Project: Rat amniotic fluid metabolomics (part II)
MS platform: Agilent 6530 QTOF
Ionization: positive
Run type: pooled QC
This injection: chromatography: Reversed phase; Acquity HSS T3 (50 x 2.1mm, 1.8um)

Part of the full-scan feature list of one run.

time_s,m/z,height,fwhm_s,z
1523,765.380,8.0e3,5,1
1523,371.718,7.8e3,5,2
1523,425.786,5.4e3,9,2
1523,722.528,4.0e3,4,-
1523,723.540,2.2e3,5,-
1523,701.413,2.1e3,5,1
1523,694.500,8.0e3,5,-
1525,401.776,2.5e3,5,-
1526,537.397,5.0e3,5,1
1526,128.981,2.2e3,10,-
1527,785.604,1.1e4,5,-
1527,412.803,2.8e3,5,-
1527,86.960,1.9e3,17,-
1527,687.560,3.7e3,6,-
1527,786.617,3.7e3,6,1
1527,896.728,3.1e3,34,-
1527,214.986,2.5e3,14,-
1528,409.766,2.3e3,8,2
1529,229.943,2.4e3,14,-
1530,408.765,3.3e3,11,2
1530,968.730,2.0e3,13,-
1530,290.933,2.0e3,23,-
1530,214.982,2.1e3,4,-
1531,715.585,5.8e3,30,-
1531,684.203,2.6e3,5,1
1531,158.996,2.5e3,30,-
1531,713.578,2.3e3,8,-
1531,336.221,2.2e3,12,-
1531,689.160,3.7e3,5,-
1531,690.161,2.8e3,4,-
1531,691.156,1.9e3,5,1
1532,663.497,8.9e3,5,1
1532,146.958,2.5e3,16,-
1532,152.947,3.5e3,88,-
1532,272.947,3.3e3,31,-
1532,370.355,2.2e3,35,-
1532,835.606,2.2e3,9,-
1532,295.194,2.1e3,13,-
1533,127.964,8.6e3,3,-
1533,92.474,3.6e3,64,-
1533,716.589,2.8e3,19,-
1533,178.951,2.2e3,29,-
1533,167.064,4.9e3,13,-
1533,973.725,2.0e3,60,1
1533,318.949,1.9e3,13,-
1534,937.744,3.3e3,60,-
1534,142.031,2.1e3,11,-
1534,127.981,6.0e3,19,-
1534,392.765,4.3e3,5,-
1534,796.617,4.0e3,6,-
1534,128.979,2.3e3,7,-
1534,909.722,2.0e3,18,-
1535,892.706,3.9e3,29,-
1535,818.607,3.8e3,8,1
1535,417.785,3.5e3,2,2
1535,746.578,3.9e3,5,1
1536,127.957,8.8e3,23,-
1536,412.304,5.3e3,6,2
1536,785.648,5.2e3,5,1
1536,797.612,2.0e3,4,-
1536,994.718,1.9e3,6,1
1536,807.632,3.9e3,5,-
1536,904.744,2.6e3,14,-
1536,768.567,2.1e3,6,1
1537,808.622,2.4e3,7,1
1538,861.620,2.3e3,6,-
1538,339.187,2.1e3,7,-
1538,478.768,2.0e3,6,2
1538,506.361,4.1e3,8,1
1538,878.593,3.3e3,4,1
1538,868.560,3.3e3,7,1
1538,811.091,2.6e3,7,-
1538,872.574,2.2e3,8,1
1539,727.564,3.4e3,21,-
1539,878.583,3.3e3,7,1
1539,838.632,2.8e3,7,1
1539,938.750,2.0e3,31,-
1539,860.616,4.2e3,7,-
1539,535.414,3.4e3,5,-
1539,272.944,3.0e3,5,-
1540,438.793,2.3e3,9,-
1540,822.636,2.8e3,10,1
1541,844.621,3.3e3,7,1
1542,144.978,4.6e3,39,-
1542,435.296,1.9e3,5,2
1542,434.297,3.3e3,6,2
1542,305.017,2.5e3,4,-
1542,896.696,2.4e3,6,-
1542,783.629,2.1e3,5,-
1542,885.592,2.1e3,6,1
1543,666.573,2.0e3,5,-
1544,127.963,8.6e3,10,-
1544,467.287,2.3e3,7,-
1545,577.481,2.3e3,5,-
1545,205.988,2.2e3,82,-
1545,318.947,1.9e3,17,-
1545,943.735,9.3e3,41,-
1545,686.555,2.8e3,7,-
1547,907.712,3.3e3,35,1
1547,178.951,2.0e3,10,-
1547,316.234,2.2e3,5,2
1548,117.956,2.2e3,38,-
1548,944.740,4.8e3,41,-
1548,703.566,2.0e3,19,-
1549,128.979,2.0e3,6,-
1549,142.030,1.9e3,4,-
1550,856.743,2.5e3,37,-
1550,908.703,2.1e3,24,-
1550,669.559,4.3e3,24,-
1550,156.986,3.2e3,64,-
1550,74.097,3.0e3,43,-
1550,711.561,2.0e3,20,-
1551,701.554,3.2e3,33,-
1551,295.192,2.6e3,17,-
1551,178.948,2.4e3,3,-
1551,716.588,2.1e3,13,-
1552,187.984,3.2e3,14,-
1552,304.262,2.0e3,30,-
1552,229.939,2.3e3,24,-
1552,670.563,2.0e3,21,-
1553,904.745,4.1e3,27,-
1553,889.691,2.3e3,28,-
1553,135.927,5.1e3,64,-
1553,143.028,2.8e3,5,-
1553,814.636,2.0e3,13,1
1554,686.559,3.8e3,23,-
1554,182.971,3.6e3,10,-
1554,127.957,8.9e3,8,-
1554,945.743,2.0e3,41,-
1555,133.931,6.9e3,65,-
1555,903.741,6.4e3,34,-
1555,715.560,4.7e3,5,1
1555,925.726,4.1e3,31,-
1555,272.945,3.8e3,6,-
1555,341.241,2.2e3,3,2
1555,146.957,2.6e3,22,-
1555,336.224,2.6e3,24,-
1556,169.984,6.1e3,10,-
1556,318.948,2.1e3,12,-
1556,411.813,2.5e3,6,2
1557,419.311,2.1e3,7,-
1557,136.063,2.0e3,16,-
1558,295.196,2.5e3,9,-
1558,270.936,2.4e3,44,-
1558,907.731,2.0e3,8,-
1558,167.064,5.2e3,21,-
1558,703.566,3.5e3,12,-
1558,178.949,2.4e3,5,-
1559,170.989,2.3e3,44,-
1559,603.500,2.3e3,6,1
1559,587.551,4.0e3,5,1
1560,158.995,2.5e3,22,-
1560,906.755,2.5e3,27,-
1560,369.352,6.9e3,59,1
1560,616.564,5.3e3,6,1
1560,272.947,3.7e3,24,-
1560,290.936,1.9e3,17,-
1561,329.242,2.7e3,6,2
1561,176.953,7.6e3,65,-
1561,178.950,2.3e3,6,-
1561,704.573,2.0e3,3,-
1562,144.977,3.9e3,5,-
1562,619.498,2.1e3,4,-
1563,138.972,4.2e3,88,-
1563,691.530,3.6e3,5,-
1563,424.819,3.1e3,4,2
1563,856.747,2.3e3,5,-
1564,127.964,8.4e3,5,-
1564,685.735,5.8e3,7,-
1564,927.006,2.8e3,6,-
1564,889.944,2.3e3,23,-
1564,211.933,4.8e3,44,-
1564,926.735,2.7e3,26,1
1565,941.997,7.5e3,28,-
1565,703.753,3.4e3,9,-
1565,923.278,2.1e3,28,-
1566,696.763,9.4e3,23,-
1566,169.997,6.1e3,28,-
1566,944.016,5.8e3,30,-
1566,188.994,4.5e3,28,-
1566,139.991,3.9e3,28,-
1566,780.805,3.6e3,6,1
1566,384.842,2.5e3,5,2
1566,730.774,2.2e3,6,-
1566,855.984,4.2e3,28,1
1566,748.825,2.1e3,5,-
1566,336.283,2.1e3,7,-
1567,409.858,4.1e3,6,-
1567,925.996,3.8e3,24,-
1567,74.087,3.0e3,28,-
1567,907.019,2.5e3,19,-
1567,92.961,2.3e3,28,-
1567,305.069,2.3e3,4,-
1567,687.743,1.9e3,28,-
1567,127.966,8.6e3,10,-
1567,270.975,2.5e3,25,-
1567,146.964,2.5e3,14,-
1568,186.006,4.6e3,28,-
1568,133.975,2.0e3,5,-
1568,188.935,5.1e3,28,-
